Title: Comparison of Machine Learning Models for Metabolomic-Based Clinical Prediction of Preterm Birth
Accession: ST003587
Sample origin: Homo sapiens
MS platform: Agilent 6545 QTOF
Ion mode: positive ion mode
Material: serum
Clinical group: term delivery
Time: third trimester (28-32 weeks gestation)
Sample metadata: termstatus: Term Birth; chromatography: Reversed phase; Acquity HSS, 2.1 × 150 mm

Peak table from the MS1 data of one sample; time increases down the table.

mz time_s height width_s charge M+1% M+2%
283.151 470 1.7e3 8 1 17 -
101.950 470 1.7e3 119 - - -
667.417 470 7.4e2 11 - - -
313.196 470 7.4e2 4 - - -
281.172 470 1.8e3 12 1 17 -
208.065 470 9.6e2 4 - - -
405.186 470 7.2e2 5 - - -
180.136 471 3.8e3 4 1 11 -
119.067 471 1.1e3 3 - - -
139.580 471 8.5e2 4 - - -
253.176 471 1.5e3 3 - - -
393.187 471 8.1e2 5 - - -
304.283 471 5.0e3 4 1 18 -
623.389 471 1.2e3 12 - - -
461.272 471 7.3e2 4 - - -
601.866 471 7.3e2 9 - - -
443.262 471 7.2e2 4 - - -
247.166 472 2.2e3 4 1 15 -
250.114 472 1.4e3 5 2 28 -
209.114 472 1.2e3 10 - - -
251.124 472 3.0e3 5 1 17 -
411.197 472 2.2e3 3 1 23 -
579.363 472 2.0e3 12 1 29 -
68.993 472 1.9e3 91 - - -
557.840 473 1.1e3 9 - - -
147.030 473 1.1e3 130 - - -
579.853 473 8.7e2 10 - - -
442.335 473 7.2e2 10 - - -
381.187 473 2.7e3 4 1 22 -
293.135 473 1.6e3 5 1 18 -
492.318 474 1.0e3 10 - - -
535.338 474 3.4e3 11 - - -
601.364 474 1.4e3 9 - - -
322.200 474 1.4e3 3 - - -
583.253 475 8.0e2 4 - - -
491.314 475 5.0e3 10 - - -
513.312 475 2.5e3 10 2 56 -
557.338 475 1.7e3 10 1 24 -
226.120 475 9.9e2 4 - - -
204.138 475 7.4e2 4 - - -
488.822 475 7.0e2 9 2 56 -
295.150 475 3.4e3 4 1 17 -
132.003 475 2.3e3 86 - - -
357.166 475 1.4e3 4 - - -
491.801 475 1.4e3 9 - - -
535.827 475 1.3e3 10 - - -
536.343 475 8.1e2 11 - - -
162.578 475 7.6e2 3 - - -
448.296 476 1.2e3 14 - - -
469.788 476 1.2e3 10 - - -
289.139 476 1.0e3 5 - - -
315.213 476 3.3e3 5 - - -
305.171 476 2.9e3 4 1 19 -
469.286 477 2.5e3 11 - - -
238.179 477 1.7e3 4 - - -
633.253 477 1.0e3 3 1 39 -
302.268 477 5.4e3 3 1 17 -
359.239 477 2.9e3 12 - - -
328.151 477 9.6e2 3 - - -
302.999 477 3.0e3 3 1 11 -
179.014 477 2.9e3 4 2 31 -
129.001 477 2.2e3 4 - - -
150.513 477 1.9e3 4 - - -
158.519 477 1.6e3 4 2 27 -
339.176 477 1.0e3 5 - - -
319.989 477 8.4e2 4 - - -
125.005 477 7.3e2 4 - - -
151.511 477 7.1e2 4 - - -
219.047 478 4.1e3 4 1 12 -
180.963 478 3.0e3 4 - - -
178.013 478 2.8e3 4 2 22 -
347.040 478 2.3e3 2 2 51 -
162.038 478 1.5e3 4 2 28 -
459.067 478 1.4e3 4 - - -
180.011 478 1.3e3 4 - - -
175.024 478 1.1e3 4 - - -
259.533 478 8.1e2 3 - - -
239.020 478 7.7e2 3 - - -
150.016 478 3.7e3 5 - - -
224.073 478 1.6e3 4 - - -
171.026 478 1.2e3 3 - - -
236.073 478 1.0e3 5 - - -
303.156 479 5.2e3 4 1 17 -
367.210 479 1.9e3 5 1 24 -
292.188 479 1.0e3 4 - - -
289.176 479 8.1e2 6 - - -
423.177 479 7.6e2 3 - - -
385.220 479 3.1e3 3 1 21 -
286.273 479 1.2e3 4 - - -
440.274 479 7.3e2 4 - - -
250.060 479 2.3e3 4 1 13 32
425.260 479 2.1e3 9 2 44 -
212.088 479 1.3e3 4 2 25 -
225.196 479 1.2e3 4 - - -
249.205 479 1.2e3 5 - - -
447.775 479 1.0e3 11 - - -
172.169 480 5.4e3 4 1 11 -
194.151 480 8.0e2 4 - - -
325.161 480 8.3e2 11 - - -
272.220 480 7.9e2 3 - - -
439.228 481 1.0e3 4 - - -
294.203 481 1.7e3 4 1 22 -
205.120 481 1.4e3 4 - - -
299.122 481 9.9e2 4 - - -
255.158 482 4.9e3 4 1 16 -
471.218 482 8.0e2 4 - - -
167.570 482 1.0e3 3 - - -
251.161 482 1.0e3 9 - - -
188.083 482 8.3e2 4 - - -
241.169 482 7.2e2 3 - - -
397.182 482 9.2e2 6 - - -
274.273 482 7.4e2 5 - - -
385.137 482 7.1e2 4 - - -
361.197 483 1.9e3 6 1 21 -
381.233 483 7.7e2 9 - - -
423.196 483 7.6e2 8 - - -
369.187 483 7.4e2 8 - - -
247.129 484 3.1e3 4 1 14 -
225.148 484 1.8e3 4 - - -
160.956 484 8.8e2 86 - - -
309.166 484 1.4e3 4 - - -
249.145 484 2.6e3 14 1 15 -
223.130 484 8.6e2 6 - - -
275.184 485 9.2e2 3 - - -
289.140 485 3.5e3 4 - - -
332.183 485 1.3e3 3 - - -
209.153 485 7.6e2 5 - - -
358.293 485 7.2e2 3 - - -
261.109 486 1.1e3 5 - - -
353.192 486 2.2e3 5 1 19 -
307.187 486 3.3e3 4 1 25 -
461.270 486 8.2e2 9 - - -
199.169 487 7.7e2 5 - - -
349.160 487 1.6e3 4 1 19 -
178.123 488 1.1e3 4 - - -
417.244 488 9.7e2 8 - - -
425.213 488 3.1e3 3 1 23 -
330.166 488 1.0e3 5 - - -
265.104 488 2.8e3 4 1 13 -
267.119 488 8.5e2 5 - - -
156.578 489 1.0e3 4 - - -
347.218 489 9.9e2 6 - - -
286.273 489 2.3e3 4 1 19 -
435.233 489 8.9e2 6 - - -
652.399 489 7.5e2 10 2 64 -
128.951 490 2.0e3 88 - - -
233.114 490 2.7e3 5 1 12 -
367.208 491 2.0e3 7 1 25 -
302.304 491 2.0e3 4 - - -
285.064 492 1.2e3 4 - - -
224.095 492 8.1e2 4 - - -
472.301 492 3.3e3 3 1 24 -
84.959 492 2.3e3 128 - - -
351.176 492 1.5e3 4 - - -
359.218 492 1.1e3 5 - - -
373.217 492 1.0e3 4 - - -
630.385 492 8.9e2 10 2 81 -
383.170 492 8.1e2 3 - - -
230.112 492 8.1e2 4 - - -
414.298 492 1.6e3 3 1 27 -
450.319 492 1.5e3 4 1 29 -
379.207 492 9.2e2 4 - - -
265.144 492 9.1e2 5 - - -
608.874 492 8.5e2 8 - - -
244.637 492 7.9e2 4 - - -
432.309 493 1.3e3 4 - - -
257.070 493 7.9e2 4 - - -
347.265 493 7.3e2 3 - - -
330.245 493 7.5e2 3 - - -
263.161 493 4.5e3 7 1 16 -
608.373 493 1.1e3 11 - - -
240.120 494 1.8e3 5 - - -
563.375 494 8.1e2 8 - - -
255.098 494 1.5e3 4 - - -
233.151 494 1.5e3 8 - - -
586.359 494 1.3e3 11 2 71 -
185.153 495 7.6e2 5 - - -
221.149 495 4.9e3 8 - - -
213.148 495 2.2e3 4 1 15 -
343.207 495 1.7e3 4 1 21 -
309.129 495 1.0e3 4 - - -
269.106 495 9.0e2 3 - - -
275.122 495 2.6e3 4 1 12 -
155.570 495 2.1e3 3 - - -
404.205 495 1.5e3 5 - - -
248.162 495 9.9e2 4 - - -
153.127 495 8.4e2 5 - - -
253.140 496 4.1e3 4 1 12 -
387.178 496 1.7e3 4 1 30 -
135.056 496 9.3e2 3 - - -
396.239 496 8.7e2 11 - - -
542.333 496 1.8e3 11 2 54 -
425.134 496 1.2e3 3 - - -
405.187 496 1.1e3 5 - - -
316.187 496 7.7e2 4 - - -
564.848 496 8.1e2 12 2 53 -
189.090 497 8.5e2 4 - - -
455.223 497 7.7e2 5 - - -
359.181 497 3.6e3 10 1 20 -
564.346 497 1.6e3 11 - - -
349.161 497 9.7e2 6 - - -
291.205 497 7.7e2 4 - - -
520.320 498 1.8e3 11 - - -
219.135 498 7.9e2 6 - - -
347.180 498 1.9e3 5 1 19 -
262.177 498 8.5e2 3 - - -
303.216 498 5.7e3 4 1 17 -
335.182 498 4.3e3 5 1 18 -
191.598 498 2.3e3 3 2 22 -
171.085 498 1.8e3 3 2 20 -
418.252 498 7.5e2 15 - - -
327.155 499 1.0e3 4 - - -
341.169 499 1.8e3 5 - - -
126.075 500 1.1e3 4 - - -
105.561 500 8.1e2 4 - - -
520.822 500 1.1e3 11 - - -
433.255 500 1.7e3 9 - - -
272.200 500 1.4e3 4 - - -
280.188 500 1.0e3 5 - - -
393.187 501 3.1e3 4 1 20 -
498.307 501 1.8e3 10 2 49 -
303.155 501 9.1e2 5 - - -
220.167 501 7.1e2 4 - - -
307.114 501 1.2e3 4 - - -
476.294 501 1.5e3 11 2 54 -
374.226 501 8.7e2 12 2 47 -
125.986 502 3.7e3 130 - - -
681.436 502 1.1e3 14 1 41 -
316.283 502 7.8e2 5 - - -
637.410 502 1.8e3 14 - - -
235.130 502 8.3e2 5 - - -
311.145 503 3.2e3 4 1 16 -
255.156 503 2.6e3 3 1 11 -
254.120 503 1.9e3 4 1 21 -
593.385 503 2.8e3 11 1 27 -
351.215 503 1.9e3 4 1 30 -
251.162 503 1.3e3 6 - - -
386.252 503 1.3e3 3 - - -
195.582 503 7.4e2 4 - - -
263.161 503 4.7e3 4 - - -
204.090 503 2.2e3 3 2 26 -
208.065 503 1.3e3 4 - - -
333.166 504 3.2e3 4 1 19 -
341.120 504 8.4e2 3 - - -
210.062 504 7.4e2 4 - - -
407.202 504 1.1e3 8 - - -
414.298 504 1.1e3 3 1 32 -
450.320 504 2.4e3 4 1 31 -
275.161 504 1.6e3 16 1 21 -
432.309 504 7.1e2 3 - - -
472.301 505 2.6e3 3 1 28 -
269.171 505 4.6e3 4 1 14 -
137.522 505 1.4e3 4 - - -
531.218 505 1.2e3 4 1 26 -
550.362 505 9.8e2 12 - - -
114.502 505 9.6e2 4 - - -
121.028 505 7.3e2 3 - - -
151.538 506 5.5e3 4 2 19 -
299.182 506 3.2e3 4 1 13 -
325.161 506 2.3e3 4 1 15 -
467.166 506 2.0e3 3 1 23 -
307.048 506 1.9e3 4 1 20 -
93.988 506 9.5e2 4 - - -
242.069 506 7.3e2 3 - - -
544.403 506 7.8e2 12 - - -
549.359 507 4.4e3 11 - - -
251.126 507 1.1e3 5 - - -
209.117 507 7.3e2 4 - - -
454.281 508 1.3e3 12 - - -
349.161 508 1.1e3 5 - - -
345.166 508 1.0e3 7 - - -
500.377 508 8.9e2 11 - - -
505.333 508 5.4e3 12 1 22 -
437.192 508 3.4e3 3 1 21 -
301.177 508 7.3e2 5 - - -
439.228 509 2.7e3 5 1 21 -
449.249 509 2.1e3 4 1 29 -
432.268 509 8.5e2 11 - - -
333.202 509 7.8e2 9 - - -
397.218 509 1.3e3 4 - - -
411.197 509 8.7e2 6 - - -
321.166 510 1.1e3 12 - - -
319.150 510 2.3e3 4 1 17 -
462.310 510 1.4e3 11 - - -
410.254 510 7.2e2 9 - - -
456.351 511 8.8e2 9 - - -
171.138 511 1.4e3 4 - - -
153.127 511 1.3e3 4 - - -
193.120 511 7.3e2 5 - - -
332.315 512 2.2e3 3 1 20 -
340.180 512 7.8e2 8 - - -
365.190 512 7.1e2 5 - - -
213.096 512 2.7e3 4 2 22 -
425.183 512 7.8e2 4 - - -
231.135 513 3.1e3 4 1 10 -
331.150 513 1.5e3 4 - - -
423.233 513 1.1e3 4 - - -
253.119 513 1.0e3 4 - - -
295.188 513 8.1e2 6 - - -
121.088 513 7.4e2 3 - - -
369.226 513 5.5e3 4 1 19 -
281.171 513 1.3e3 9 - - -
233.608 513 1.1e3 4 2 40 -
404.262 513 7.7e2 4 - - -
317.171 513 7.1e2 8 - - -
176.143 513 4.5e3 4 1 14 -
306.203 513 1.5e3 3 - - -
61.007 513 8.0e2 70 - - -
223.131 513 8.0e2 10 - - -
483.255 513 7.5e2 8 - - -
331.223 514 8.8e2 9 - - -
305.171 514 1.1e3 10 - - -
186.185 515 3.6e3 4 1 14 -
615.380 515 9.7e2 12 - - -
439.228 515 1.9e3 5 1 23 -
142.976 515 1.5e3 126 - - -
323.146 516 2.4e3 4 1 15 -
249.145 516 2.0e3 4 1 20 -
415.209 516 8.8e2 4 - - -
375.212 516 1.9e3 5 1 25 -
185.154 516 7.5e2 4 - - -
395.203 517 5.1e3 3 1 17 -
207.135 517 1.8e3 4 - - -
469.286 517 7.9e2 14 - - -
347.181 517 3.3e3 4 1 23 -
237.145 517 8.7e2 5 - - -
389.228 517 1.3e3 15 - - -
405.186 517 8.4e2 5 - - -
277.140 518 2.5e3 5 1 17 -
195.583 518 2.3e3 4 2 23 -
315.155 518 1.7e3 4 - - -
355.148 518 9.7e2 4 - - -
332.315 518 1.5e3 4 - - -
445.198 518 1.2e3 11 1 28 -
389.192 518 7.2e2 7 - - -
209.117 518 7.2e2 5 - - -
571.354 518 1.1e3 10 1 25 -
252.122 519 2.4e3 4 - - -
98.984 519 1.3e3 5 - - -
348.988 519 4.8e3 4 1 9 93
273.145 519 4.1e3 3 1 14 -
251.163 519 2.2e3 5 1 20 -
325.197 520 4.3e3 4 1 16 -
289.176 520 3.6e3 3 1 14 -
317.135 520 2.0e3 3 - - -
329.004 520 1.5e3 5 - - -
239.124 520 1.5e3 4 - - -
261.145 520 1.3e3 8 - - -
217.121 520 8.9e2 4 - - -
135.080 520 7.6e2 4 - - -
409.254 520 7.4e2 8 - - -
417.223 520 7.1e2 5 - - -
373.254 520 2.1e3 7 1 20 -
352.983 520 1.3e3 4 - - -
447.272 520 1.1e3 21 2 49 -
212.200 520 1.1e3 4 - - -
331.187 520 1.5e3 5 1 22 -
327.006 520 1.5e3 5 - - -
258.278 520 7.9e2 6 - - -
425.260 521 1.5e3 12 - - -
339.213 521 1.4e3 4 1 20 -
549.843 521 7.0e2 10 - - -
184.590 522 1.8e3 4 2 25 -
327.155 522 1.1e3 4 - - -
407.202 522 1.1e3 6 - - -
271.189 522 1.8e3 4 - - -
164.077 522 1.6e3 4 - - -
330.299 522 1.2e3 4 - - -
301.251 522 7.7e2 3 - - -
257.174 523 2.4e3 4 1 17 -
200.106 523 2.4e3 4 2 31 -
517.275 523 1.9e3 3 1 29 -
361.257 523 5.7e3 3 1 20 -
341.171 523 2.7e3 6 1 20 -
329.170 524 8.7e2 5 - - -
324.216 524 7.3e2 4 - - -
527.829 525 7.2e2 11 - - -
316.187 525 2.7e3 5 1 21 -
235.166 525 1.6e3 12 - - -
403.247 525 1.8e3 16 2 38 -
329.207 525 7.2e2 17 - - -
527.328 526 1.0e3 12 - - -
309.159 526 3.1e3 4 - - -
379.171 526 1.7e3 5 - - -
186.956 526 1.5e3 85 - - -
505.316 526 1.1e3 10 2 45 -
433.254 527 2.3e3 4 1 21 -
381.234 527 1.6e3 12 - - -
279.155 527 1.2e3 10 - - -
339.176 527 1.3e3 4 - - -
237.145 527 9.7e2 10 - - -
468.306 528 2.0e3 4 1 30 -
167.078 528 8.6e2 4 - - -
253.631 528 8.0e2 3 - - -
146.564 528 7.7e2 4 - - -
490.289 528 7.4e2 4 - - -
386.252 528 7.3e2 4 - - -
398.240 529 4.2e3 3 1 24 -
739.479 529 1.0e3 13 - - -
412.319 529 3.4e3 5 1 26 -
